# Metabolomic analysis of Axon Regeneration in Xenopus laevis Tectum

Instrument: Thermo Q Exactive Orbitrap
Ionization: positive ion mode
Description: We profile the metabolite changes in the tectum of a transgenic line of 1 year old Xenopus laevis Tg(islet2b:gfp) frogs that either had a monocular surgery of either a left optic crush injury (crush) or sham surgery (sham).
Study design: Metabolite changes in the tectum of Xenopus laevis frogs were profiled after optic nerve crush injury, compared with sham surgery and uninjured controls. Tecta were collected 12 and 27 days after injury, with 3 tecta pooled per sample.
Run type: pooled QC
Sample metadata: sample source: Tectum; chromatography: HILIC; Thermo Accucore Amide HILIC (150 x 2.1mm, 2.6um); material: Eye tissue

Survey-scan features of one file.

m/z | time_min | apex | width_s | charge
346.3094 | 13.60 | 5.1e4 | 4 | 1
153.1383 | 13.60 | 4.4e4 | 4 | -
139.1226 | 13.60 | 4.4e4 | 4 | -
296.2939 | 13.60 | 4.3e4 | 4 | 1
196.2055 | 13.60 | 4.2e4 | 4 | 1
337.1453 | 13.60 | 4.0e4 | 4 | -
182.1899 | 13.60 | 3.7e4 | 12 | 1
280.0959 | 13.60 | 3.7e4 | 4 | -
597.3382 | 13.60 | 3.6e4 | 4 | 1
226.9508 | 13.60 | 3.3e4 | 4 | -
641.3643 | 13.60 | 3.3e4 | 4 | 1
576.4089 | 13.60 | 3.3e4 | 4 | -
349.1822 | 13.60 | 3.3e4 | 4 | -
620.4350 | 13.60 | 3.2e4 | 4 | -
331.2080 | 13.60 | 3.2e4 | 4 | -
493.3121 | 13.60 | 3.2e4 | 4 | -
318.2912 | 13.60 | 3.0e4 | 4 | 1
553.3119 | 13.60 | 2.9e4 | 4 | -
296.2423 | 13.60 | 2.8e4 | 4 | -
537.3383 | 13.60 | 2.7e4 | 4 | 1
393.2082 | 13.60 | 2.7e4 | 4 | -
150.1274 | 13.60 | 2.7e4 | 4 | -
312.2887 | 13.60 | 2.6e4 | 4 | 1
141.1383 | 13.60 | 2.6e4 | 4 | -
318.2782 | 13.60 | 2.5e4 | 4 | -
86.0968 | 13.71 | 2.5e5 | 3 | -
105.1105 | 13.74 | 3.4e5 | 4 | 1
88.1124 | 13.74 | 3.0e5 | 4 | 1
102.1279 | 13.74 | 1.4e5 | 4 | -
83.0608 | 13.74 | 8.8e4 | 6 | 1
79.9902 | 13.74 | 6.5e4 | 4 | -
87.1002 | 13.74 | 4.9e4 | 4 | -
95.0607 | 13.74 | 3.9e4 | 4 | -
100.1123 | 13.74 | 3.7e4 | 4 | -
332.3300 | 13.76 | 3.2e5 | 5 | 1
352.1813 | 13.76 | 2.2e5 | 4 | 1
304.2988 | 13.76 | 2.2e5 | 5 | 1
113.1073 | 13.76 | 2.1e5 | 5 | -
298.3094 | 13.76 | 2.1e5 | 5 | 1
279.0924 | 13.76 | 1.8e5 | 4 | 1
256.2990 | 13.76 | 1.5e5 | 5 | 1
273.1663 | 13.76 | 1.4e5 | 4 | 1
282.3146 | 13.76 | 1.3e5 | 5 | 1
146.1172 | 13.76 | 1.3e5 | 4 | 1
118.1226 | 13.76 | 1.0e5 | 4 | 1
167.1538 | 13.76 | 1.0e5 | 5 | 1
360.3612 | 13.76 | 8.0e4 | 5 | 1
324.1501 | 13.76 | 8.0e4 | 5 | 1
132.1016 | 13.76 | 8.0e4 | 4 | -
125.1072 | 13.76 | 7.7e4 | 4 | -
300.3251 | 13.76 | 7.6e4 | 5 | 1
263.0880 | 13.76 | 7.4e4 | 5 | 1
203.1748 | 13.76 | 7.2e4 | 5 | 1
353.1441 | 13.76 | 7.2e4 | 5 | 1
313.1974 | 13.76 | 7.0e4 | 4 | 1
155.1440 | 13.76 | 5.0e4 | 5 | -
126.1276 | 13.76 | 4.5e4 | 4 | -
217.1040 | 13.76 | 4.4e4 | 5 | 1
130.1588 | 13.76 | 4.4e4 | 5 | 1
139.1226 | 13.76 | 4.2e4 | 4 | -
116.1070 | 13.76 | 4.1e4 | 5 | -
277.1132 | 13.76 | 4.0e4 | 5 | -
337.1452 | 13.76 | 3.5e4 | 4 | -
255.1559 | 13.76 | 3.5e4 | 4 | -
240.1797 | 13.76 | 3.3e4 | 5 | -
296.2422 | 13.76 | 3.2e4 | 4 | -
346.3092 | 13.76 | 3.2e4 | 5 | -
296.2938 | 13.76 | 3.1e4 | 4 | -
305.1561 | 13.76 | 3.1e4 | 4 | -
153.1382 | 13.76 | 3.1e4 | 4 | -
641.3640 | 13.76 | 3.0e4 | 4 | 1
261.1300 | 13.76 | 3.0e4 | 5 | -
620.4348 | 13.76 | 2.9e4 | 5 | 1
193.1331 | 13.76 | 2.8e4 | 4 | -
597.3380 | 13.76 | 2.8e4 | 5 | 1
141.1383 | 13.76 | 2.6e4 | 4 | -
205.1905 | 13.76 | 2.5e4 | 5 | -
86.0968 | 13.78 | 2.0e5 | 6 | -
79.9901 | 13.79 | 3.3e4 | 3 | -
298.3095 | 13.83 | 3.2e5 | 6 | 1
304.2989 | 13.83 | 3.2e5 | 5 | 1
256.2991 | 13.83 | 2.6e5 | 5 | 1
113.1074 | 13.83 | 2.6e5 | 4 | -
146.1172 | 13.83 | 2.2e5 | 4 | 1
282.3147 | 13.83 | 2.1e5 | 5 | 1
167.1539 | 13.83 | 1.9e5 | 5 | 1
263.0881 | 13.83 | 1.3e5 | 5 | -
300.3252 | 13.83 | 1.2e5 | 5 | 1
353.1442 | 13.83 | 1.2e5 | 5 | 1
132.1017 | 13.83 | 1.1e5 | 4 | 1
155.1441 | 13.83 | 9.0e4 | 4 | -
146.9799 | 13.83 | 7.7e4 | 4 | -
126.1276 | 13.83 | 7.0e4 | 5 | -
277.1133 | 13.83 | 7.0e4 | 4 | 1
116.1070 | 13.83 | 6.5e4 | 5 | -
346.3094 | 13.83 | 6.4e4 | 4 | -
305.1561 | 13.83 | 5.5e4 | 6 | -
280.0959 | 13.83 | 5.2e4 | 4 | -
153.1383 | 13.83 | 4.7e4 | 4 | -
342.3356 | 13.83 | 4.5e4 | 4 | -
255.1559 | 13.83 | 4.4e4 | 6 | -
296.2939 | 13.83 | 4.4e4 | 6 | 1
597.3381 | 13.83 | 4.3e4 | 6 | 1
641.3643 | 13.83 | 4.0e4 | 5 | -
553.3120 | 13.83 | 3.8e4 | 6 | -
331.2080 | 13.83 | 3.6e4 | 4 | -
226.9508 | 13.83 | 3.4e4 | 4 | -
371.0912 | 13.83 | 3.0e4 | 4 | 1
228.2680 | 13.83 | 3.0e4 | 4 | -
361.3646 | 13.83 | 2.9e4 | 4 | -
150.1274 | 13.83 | 2.9e4 | 5 | -
318.2782 | 13.83 | 2.9e4 | 4 | -
330.3144 | 13.83 | 2.8e4 | 5 | -
409.1822 | 13.83 | 2.7e4 | 5 | -
270.2783 | 13.83 | 2.6e4 | 4 | -
318.2912 | 13.83 | 2.6e4 | 6 | -
453.2083 | 13.83 | 2.6e4 | 4 | -
105.1104 | 13.86 | 4.7e5 | 4 | 1
88.1124 | 13.86 | 3.3e5 | 4 | -
83.0608 | 13.86 | 1.5e5 | 4 | -
79.9902 | 13.97 | 4.3e5 | 3 | 1
304.2989 | 13.97 | 4.0e5 | 4 | 1
352.1813 | 13.97 | 3.6e5 | 4 | 1
298.3095 | 13.97 | 3.5e5 | 4 | 1
102.1279 | 13.97 | 3.3e5 | 4 | 1
256.2991 | 13.97 | 3.2e5 | 4 | 1
282.3146 | 13.97 | 2.6e5 | 4 | 1
111.0917 | 13.97 | 2.5e5 | 4 | 1
273.1663 | 13.97 | 2.5e5 | 4 | 1
279.0925 | 13.97 | 2.1e5 | 4 | 1
146.1172 | 13.97 | 1.9e5 | 4 | 1
167.1539 | 13.97 | 1.9e5 | 4 | 1
118.1226 | 13.97 | 1.5e5 | 4 | 1
360.3613 | 13.97 | 1.4e5 | 4 | 1
87.1002 | 13.97 | 1.4e5 | 4 | -
300.3251 | 13.97 | 1.4e5 | 4 | 1
353.1442 | 13.97 | 1.4e5 | 4 | 1
203.1749 | 13.97 | 1.3e5 | 4 | 1
324.1502 | 13.97 | 1.3e5 | 4 | 1
263.0881 | 13.97 | 1.3e5 | 4 | 1
125.1072 | 13.97 | 1.1e5 | 4 | 1
215.1248 | 13.97 | 1.1e5 | 4 | 1
313.1975 | 13.97 | 1.1e5 | 4 | 1
132.1017 | 13.97 | 9.9e4 | 4 | -
155.1441 | 13.97 | 8.7e4 | 4 | -
126.1276 | 13.97 | 8.4e4 | 4 | -
305.1561 | 13.97 | 8.2e4 | 4 | -
217.1041 | 13.97 | 8.0e4 | 4 | 1
277.1132 | 13.97 | 7.9e4 | 4 | 1
116.1070 | 13.97 | 7.8e4 | 4 | -
95.0606 | 13.97 | 7.8e4 | 4 | -
87.0920 | 13.97 | 7.7e4 | 4 | -
100.1123 | 13.97 | 7.1e4 | 4 | -
597.3382 | 13.97 | 7.1e4 | 4 | 1
121.0161 | 13.97 | 6.8e4 | 5 | -
81.0452 | 13.97 | 6.7e4 | 4 | -
261.1301 | 13.97 | 6.6e4 | 4 | -
620.4350 | 13.97 | 6.3e4 | 4 | 1
346.3094 | 13.97 | 5.9e4 | 4 | 1
153.1383 | 13.97 | 5.6e4 | 4 | -
685.3905 | 13.97 | 5.5e4 | 4 | 1
337.1453 | 13.97 | 5.2e4 | 4 | 1
532.3828 | 13.97 | 5.2e4 | 4 | 1
576.4087 | 13.97 | 5.1e4 | 4 | 1
641.3643 | 13.97 | 5.1e4 | 4 | 1
493.3120 | 13.97 | 5.1e4 | 4 | 1
553.3121 | 13.97 | 5.0e4 | 4 | 1
537.3381 | 13.97 | 4.9e4 | 4 | 1
255.1559 | 13.97 | 4.8e4 | 4 | -
97.0763 | 13.97 | 4.8e4 | 4 | -
349.1822 | 13.97 | 4.8e4 | 4 | 1
130.1588 | 13.97 | 4.8e4 | 4 | 1
196.2055 | 13.97 | 4.7e4 | 4 | -
139.1227 | 13.97 | 4.7e4 | 4 | -
331.2080 | 13.97 | 4.6e4 | 4 | -
115.1229 | 13.97 | 4.5e4 | 4 | -
296.2939 | 13.97 | 4.4e4 | 4 | -
296.2423 | 13.97 | 4.3e4 | 4 | 1
123.0790 | 13.97 | 4.2e4 | 4 | -
342.3356 | 13.97 | 4.1e4 | 4 | -
664.4610 | 13.97 | 4.1e4 | 4 | 1
581.3644 | 13.97 | 4.0e4 | 4 | 1
393.2081 | 13.97 | 3.9e4 | 4 | -
141.1383 | 13.97 | 3.8e4 | 4 | -
119.1178 | 13.97 | 3.8e4 | 4 | -
318.2782 | 13.97 | 3.8e4 | 4 | 1
365.1561 | 13.97 | 3.7e4 | 4 | -
388.2528 | 13.97 | 3.7e4 | 4 | -
108.0809 | 13.97 | 3.5e4 | 4 | -
308.2421 | 13.97 | 3.5e4 | 4 | 1
344.2269 | 13.97 | 3.4e4 | 4 | -
114.1277 | 13.97 | 3.4e4 | 4 | -
669.4162 | 13.97 | 3.4e4 | 5 | -
318.2912 | 13.97 | 3.3e4 | 4 | -
453.2082 | 13.97 | 3.3e4 | 4 | 1
708.4870 | 13.97 | 3.3e4 | 4 | 1
312.2886 | 13.97 | 3.3e4 | 4 | -
270.2783 | 13.97 | 3.3e4 | 4 | -
94.0654 | 13.97 | 3.3e4 | 4 | -
302.2833 | 13.97 | 3.2e4 | 4 | -
160.1328 | 13.97 | 3.2e4 | 4 | -
226.9508 | 13.97 | 3.1e4 | 4 | -
101.1076 | 13.97 | 3.1e4 | 4 | -
240.1798 | 13.97 | 3.0e4 | 4 | -
509.2860 | 13.97 | 2.9e4 | 4 | 1
106.0864 | 13.97 | 2.9e4 | 4 | -
336.2733 | 13.97 | 2.8e4 | 4 | -
330.3143 | 13.97 | 2.8e4 | 4 | -
228.2680 | 13.97 | 2.8e4 | 4 | -
371.0910 | 13.97 | 2.7e4 | 4 | -
202.1796 | 13.97 | 2.7e4 | 4 | -
326.3770 | 13.97 | 2.6e4 | 4 | -
409.1821 | 13.97 | 2.6e4 | 4 | -
205.1905 | 13.97 | 2.5e4 | 4 | -
74.0969 | 14.00 | 3.4e5 | 4 | -
102.1279 | 14.07 | 3.5e5 | 3 | 1
144.9818 | 14.07 | 2.0e5 | 8 | 1
193.1332 | 14.07 | 5.7e4 | 5 | -
182.1900 | 14.07 | 5.6e4 | 5 | -
129.1385 | 14.07 | 2.6e4 | 5 | -
263.0882 | 14.09 | 4.0e5 | 4 | 1
118.1227 | 14.09 | 3.6e5 | 4 | 1
300.3252 | 14.09 | 3.5e5 | 4 | 1
353.1443 | 14.09 | 3.5e5 | 4 | 1
360.3614 | 14.09 | 3.5e5 | 4 | 1
324.1503 | 14.09 | 3.2e5 | 4 | 1
132.1017 | 14.09 | 3.0e5 | 4 | 1
125.1072 | 14.09 | 2.8e5 | 4 | 1
313.1976 | 14.09 | 2.6e5 | 4 | 1
104.1090 | 14.09 | 2.4e5 | 4 | -
203.1750 | 14.09 | 2.4e5 | 5 | 1
155.1441 | 14.09 | 2.0e5 | 4 | 1
217.1042 | 14.09 | 2.0e5 | 5 | 1
87.0921 | 14.09 | 1.9e5 | 5 | -
597.3383 | 14.09 | 1.9e5 | 4 | 1
346.3095 | 14.09 | 1.9e5 | 4 | 1
126.1276 | 14.09 | 1.9e5 | 4 | 1
277.1133 | 14.09 | 1.9e5 | 4 | 1
641.3644 | 14.09 | 1.8e5 | 4 | 1
116.1070 | 14.09 | 1.8e5 | 4 | 1
95.0607 | 14.09 | 1.8e5 | 3 | -
261.1302 | 14.09 | 1.7e5 | 4 | 1
305.1562 | 14.09 | 1.7e5 | 4 | 1
576.4092 | 14.09 | 1.7e5 | 4 | 1
553.3122 | 14.09 | 1.5e5 | 4 | 1
153.1383 | 14.09 | 1.5e5 | 4 | -
296.2940 | 14.09 | 1.5e5 | 4 | 1
215.1249 | 14.09 | 1.4e5 | 6 | 1
685.3906 | 14.09 | 1.4e5 | 4 | 1
139.1227 | 14.09 | 1.4e5 | 4 | 1
130.1589 | 14.09 | 1.3e5 | 5 | -
493.3122 | 14.09 | 1.3e5 | 4 | 1
121.0162 | 14.09 | 1.3e5 | 5 | -
620.4351 | 14.09 | 1.3e5 | 4 | 1
103.0949 | 14.09 | 1.3e5 | 4 | -
337.1454 | 14.09 | 1.3e5 | 4 | 1
100.1123 | 14.09 | 1.2e5 | 4 | -
581.3646 | 14.09 | 1.2e5 | 4 | 1
342.3357 | 14.09 | 1.2e5 | 4 | 1
196.2055 | 14.09 | 1.1e5 | 5 | 1
331.2081 | 14.09 | 1.1e5 | 4 | 1
532.3830 | 14.09 | 1.1e5 | 4 | 1
537.3384 | 14.09 | 1.1e5 | 4 | 1
97.0763 | 14.09 | 1.0e5 | 4 | -
409.1823 | 14.09 | 1.0e5 | 4 | 1
255.1560 | 14.09 | 1.0e5 | 4 | 1
729.4168 | 14.09 | 1.0e5 | 4 | 1
664.4613 | 14.09 | 9.6e4 | 4 | 1
708.4875 | 14.09 | 9.4e4 | 4 | 1
336.2734 | 14.09 | 9.2e4 | 4 | 1
330.3145 | 14.09 | 9.2e4 | 4 | 1
625.3907 | 14.09 | 9.2e4 | 4 | 1
349.1824 | 14.09 | 8.9e4 | 4 | 1
393.2083 | 14.09 | 8.9e4 | 4 | -
119.1179 | 14.09 | 8.8e4 | 4 | -
226.9509 | 14.09 | 8.7e4 | 4 | -
371.0912 | 14.09 | 8.7e4 | 4 | 1
104.1050 | 14.09 | 8.6e4 | 5 | -
141.1383 | 14.09 | 8.3e4 | 5 | -
437.2346 | 14.09 | 8.3e4 | 4 | -
318.2783 | 14.09 | 8.2e4 | 4 | 1
228.2681 | 14.09 | 7.9e4 | 4 | 1
773.4429 | 14.09 | 7.9e4 | 4 | 1
312.2888 | 14.09 | 7.8e4 | 4 | -
389.1766 | 14.09 | 7.7e4 | 4 | 1
388.2529 | 14.09 | 7.7e4 | 4 | -
453.2083 | 14.09 | 7.7e4 | 4 | 1
270.2784 | 14.09 | 7.5e4 | 4 | 1
150.1274 | 14.09 | 7.5e4 | 4 | -
321.1301 | 14.09 | 7.5e4 | 4 | 1
308.2422 | 14.09 | 7.3e4 | 5 | 1
488.3567 | 14.09 | 7.3e4 | 4 | 1
509.2863 | 14.09 | 7.1e4 | 4 | -
81.9883 | 14.09 | 7.0e4 | 5 | -
365.1562 | 14.09 | 6.8e4 | 4 | 1
104.1095 | 14.09 | 6.7e4 | 5 | -
81.0452 | 14.09 | 6.6e4 | 4 | -
296.2424 | 14.09 | 6.6e4 | 5 | 1
631.2992 | 14.09 | 6.5e4 | 4 | 1
302.2834 | 14.09 | 6.5e4 | 4 | 1
202.1797 | 14.09 | 6.5e4 | 4 | -
374.3407 | 14.09 | 6.4e4 | 4 | 1
279.0833 | 14.09 | 6.4e4 | 4 | 1
122.0964 | 14.09 | 6.3e4 | 4 | -
160.1329 | 14.09 | 6.3e4 | 4 | -
449.2861 | 14.09 | 6.2e4 | 4 | -
123.0790 | 14.09 | 6.1e4 | 4 | -
104.0788 | 14.09 | 6.1e4 | 6 | -
108.0809 | 14.09 | 6.0e4 | 4 | -
233.2006 | 14.09 | 6.0e4 | 4 | -
101.1076 | 14.09 | 6.0e4 | 5 | -
158.1536 | 14.09 | 5.9e4 | 4 | -
318.2913 | 14.09 | 5.8e4 | 5 | -
432.2791 | 14.09 | 5.8e4 | 4 | -
114.1278 | 14.09 | 5.8e4 | 4 | -
115.1230 | 14.09 | 5.7e4 | 4 | -
240.1799 | 14.09 | 5.6e4 | 6 | 1
541.2608 | 14.09 | 5.6e4 | 4 | -
314.3045 | 14.09 | 5.5e4 | 4 | -
104.1107 | 14.09 | 5.5e4 | 5 | -
127.1229 | 14.09 | 5.4e4 | 5 | -
104.1101 | 14.09 | 5.4e4 | 5 | -
326.3772 | 14.09 | 5.3e4 | 4 | 1
94.0654 | 14.09 | 5.2e4 | 5 | -
497.2346 | 14.09 | 5.2e4 | 4 | 1
481.2608 | 14.09 | 5.1e4 | 4 | -
495.0891 | 14.09 | 5.1e4 | 4 | -
669.4167 | 14.09 | 5.0e4 | 4 | 1
136.1118 | 14.09 | 5.0e4 | 4 | -
320.2939 | 14.09 | 4.9e4 | 4 | -
344.2269 | 14.09 | 4.9e4 | 4 | 1
391.1923 | 14.09 | 4.8e4 | 4 | 1
205.1906 | 14.09 | 4.8e4 | 5 | -
270.3147 | 14.09 | 4.7e4 | 4 | -
242.2836 | 14.09 | 4.7e4 | 4 | -
254.2836 | 14.09 | 4.5e4 | 4 | -
368.4241 | 14.09 | 4.4e4 | 4 | -
585.2868 | 14.09 | 4.3e4 | 4 | -
250.2006 | 14.09 | 4.3e4 | 6 | -
104.1044 | 14.09 | 4.2e4 | 4 | -
387.0862 | 14.09 | 4.2e4 | 4 | 1
476.3053 | 14.09 | 4.1e4 | 4 | -
817.4681 | 14.09 | 4.1e4 | 6 | -
155.1539 | 14.09 | 4.0e4 | 4 | -
320.2883 | 14.09 | 4.0e4 | 4 | -
587.2732 | 14.09 | 4.0e4 | 4 | -
188.1641 | 14.09 | 4.0e4 | 4 | -
172.1692 | 14.09 | 4.0e4 | 4 | -
193.1809 | 14.09 | 3.9e4 | 4 | -
268.2111 | 14.09 | 3.9e4 | 4 | -
280.2992 | 14.09 | 3.9e4 | 4 | -
116.1434 | 14.09 | 3.9e4 | 4 | -
340.3200 | 14.09 | 3.9e4 | 4 | -
104.1036 | 14.09 | 3.8e4 | 4 | -
106.0864 | 14.09 | 3.8e4 | 4 | -
713.4427 | 14.09 | 3.8e4 | 4 | 1
348.3251 | 14.09 | 3.8e4 | 4 | -
328.2320 | 14.09 | 3.8e4 | 4 | -
120.0808 | 14.09 | 3.8e4 | 4 | -
405.0521 | 14.09 | 3.8e4 | 4 | -
752.5138 | 14.09 | 3.7e4 | 4 | -
615.3259 | 14.09 | 3.6e4 | 6 | -
277.1042 | 14.09 | 3.6e4 | 4 | -
272.2940 | 14.09 | 3.5e4 | 4 | -
148.1328 | 14.09 | 3.5e4 | 4 | -
212.1487 | 14.09 | 3.5e4 | 5 | -
342.1009 | 14.09 | 3.4e4 | 4 | -
472.3622 | 14.09 | 3.3e4 | 4 | 1
543.2468 | 14.09 | 3.2e4 | 4 | -
796.5392 | 14.09 | 3.2e4 | 4 | 1
444.3307 | 14.09 | 3.2e4 | 4 | -
169.1695 | 14.09 | 3.2e4 | 5 | -
183.1619 | 14.09 | 3.2e4 | 5 | -
405.2601 | 14.09 | 3.1e4 | 4 | -
388.3925 | 14.09 | 3.1e4 | 4 | -
516.3881 | 14.09 | 3.1e4 | 4 | -
104.1027 | 14.09 | 3.1e4 | 5 | -
753.5164 | 14.09 | 3.0e4 | 5 | -
233.0780 | 14.09 | 3.0e4 | 4 | -
520.3312 | 14.09 | 3.0e4 | 4 | -
106.0653 | 14.09 | 3.0e4 | 4 | -
675.3254 | 14.09 | 3.0e4 | 4 | 1
465.2600 | 14.09 | 3.0e4 | 4 | -
285.3273 | 14.09 | 3.0e4 | 4 | -
719.3507 | 14.09 | 3.0e4 | 6 | -
312.3615 | 14.09 | 3.0e4 | 4 | -
128.1432 | 14.09 | 2.9e4 | 4 | -
368.3513 | 14.09 | 2.9e4 | 4 | -
251.1846 | 14.09 | 2.9e4 | 5 | -
571.2990 | 14.09 | 2.9e4 | 4 | -
164.1431 | 14.09 | 2.8e4 | 4 | -
757.4685 | 14.09 | 2.8e4 | 3 | -
242.9249 | 14.09 | 2.8e4 | 5 | -
479.0944 | 14.09 | 2.8e4 | 4 | -
271.1509 | 14.09 | 2.7e4 | 4 | -
289.1403 | 14.09 | 2.7e4 | 4 | -
525.2867 | 14.09 | 2.7e4 | 4 | -
428.3359 | 14.09 | 2.6e4 | 4 | -
226.0115 | 14.09 | 2.5e4 | 3 | -
328.3201 | 14.09 | 2.5e4 | 4 | -
